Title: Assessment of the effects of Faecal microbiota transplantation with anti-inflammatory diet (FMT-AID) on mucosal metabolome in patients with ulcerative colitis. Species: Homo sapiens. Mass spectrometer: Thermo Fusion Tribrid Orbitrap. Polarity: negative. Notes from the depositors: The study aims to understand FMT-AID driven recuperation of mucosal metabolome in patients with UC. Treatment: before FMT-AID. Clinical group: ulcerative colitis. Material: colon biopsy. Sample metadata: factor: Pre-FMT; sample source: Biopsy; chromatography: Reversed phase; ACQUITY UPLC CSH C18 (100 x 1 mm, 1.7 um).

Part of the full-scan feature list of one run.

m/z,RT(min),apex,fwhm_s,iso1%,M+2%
409.236,11.01,2.0e4,133,-,-
321.211,11.01,1.9e4,66,-,-
484.276,11.01,1.7e4,139,-,-
537.416,11.01,1.6e4,25,-,-
810.530,11.01,1.5e4,61,-,-
418.245,11.01,1.4e4,114,-,-
456.973,11.01,1.4e4,20,-,-
701.514,11.01,1.3e4,39,-,-
304.914,11.01,1.1e4,7,-,-
178.977,11.01,1.0e4,48,-,-
403.262,11.01,1.0e4,41,-,-
467.374,11.01,9.9e3,21,-,-
354.219,11.01,8.7e3,12,-,-
614.347,11.04,1.2e5,7,32,-
466.330,11.04,1.1e5,11,25,-
493.294,11.04,7.2e4,117,27,-
433.273,11.04,6.7e4,103,-,-
391.226,11.04,6.0e4,137,23,-
383.190,11.04,5.9e4,20,-,-
470.198,11.04,4.3e4,16,-,-
325.195,11.04,2.5e4,41,-,-
339.254,11.04,2.2e4,9,-,-
694.636,11.04,2.1e4,43,-,-
431.195,11.04,2.1e4,9,-,-
334.260,11.04,2.0e4,101,-,-
311.179,11.04,2.0e4,12,-,-
688.400,11.04,1.6e4,14,-,-
339.212,11.04,1.5e4,16,-,-
499.309,11.04,1.3e4,14,-,-
157.012,11.04,1.3e4,9,-,-
653.302,11.04,1.3e4,59,-,-
412.193,11.04,1.2e4,9,-,-
771.519,11.04,1.2e4,48,-,-
667.443,11.04,1.1e4,23,-,-
376.234,11.04,1.1e4,71,-,-
787.533,11.04,1.0e4,43,-,-
436.292,11.04,9.5e3,41,-,-
408.260,11.04,9.3e3,25,-,-
126.031,11.04,8.9e3,27,-,-
491.359,11.04,7.9e3,20,-,-
533.289,11.04,7.8e3,21,-,-
490.330,11.07,7.3e4,14,30,-
257.212,11.07,4.4e4,9,-,-
325.238,11.07,2.2e4,12,-,-
325.275,11.07,1.9e4,12,-,-
600.521,11.07,1.6e4,21,-,-
179.071,11.07,8.7e3,27,-,-
530.302,11.10,1.2e5,9,28,35
480.310,11.10,8.7e4,9,-,-
283.264,11.10,8.4e4,14,19,-
626.277,11.10,5.2e4,9,-,-
91.005,11.10,4.3e4,32,-,-
422.268,11.10,4.2e4,7,-,-
612.262,11.10,3.5e4,9,-,-
349.275,11.10,2.9e4,11,-,-
557.321,11.10,2.5e4,14,-,-
329.270,11.10,1.6e4,14,-,-
514.278,11.10,1.6e4,78,-,-
276.161,11.10,1.1e4,9,-,-
452.297,11.13,4.6e4,7,-,-
452.384,11.13,2.5e4,7,-,-
540.362,11.13,2.2e4,7,-,-
133.014,11.13,1.0e4,36,-,-
368.281,11.16,4.4e4,7,-,-
552.204,11.16,3.6e4,7,-,-
313.275,11.16,2.7e4,11,-,-
653.406,11.16,2.2e4,7,-,-
540.351,11.16,1.5e4,14,-,-
529.281,11.19,8.3e4,9,33,-
513.275,11.19,5.9e4,112,-,-
513.322,11.19,5.6e4,9,44,-
581.255,11.19,4.4e4,7,-,-
512.300,11.19,4.3e4,7,-,-
452.176,11.19,1.8e4,7,-,-
321.220,11.19,1.2e4,52,-,-
381.174,11.22,1.1e5,11,17,-
701.427,11.22,5.8e4,7,-,-
299.031,11.22,5.5e4,52,-,-
655.422,11.22,4.9e4,7,-,-
321.244,11.22,4.3e4,9,-,-
568.495,11.22,4.2e4,12,-,-
468.182,11.22,3.9e4,9,-,-
473.283,11.22,3.9e4,76,38,-
407.257,11.22,3.5e4,117,-,-
602.454,11.22,3.3e4,20,47,-
421.227,11.22,2.9e4,114,-,-
429.180,11.22,2.5e4,9,-,-
437.268,11.22,2.5e4,130,-,-
786.530,11.22,2.2e4,101,-,-
311.179,11.22,1.7e4,14,-,-
381.247,11.22,1.5e4,41,-,-
563.336,11.22,1.5e4,34,-,-
719.535,11.22,1.4e4,11,-,-
100.935,11.22,1.4e4,25,-,-
339.212,11.22,1.3e4,23,-,-
339.174,11.22,1.2e4,64,-,-
593.479,11.22,1.2e4,25,-,-
760.515,11.22,1.1e4,28,-,-
557.458,11.22,1.0e4,44,-,-
412.967,11.22,1.0e4,76,-,-
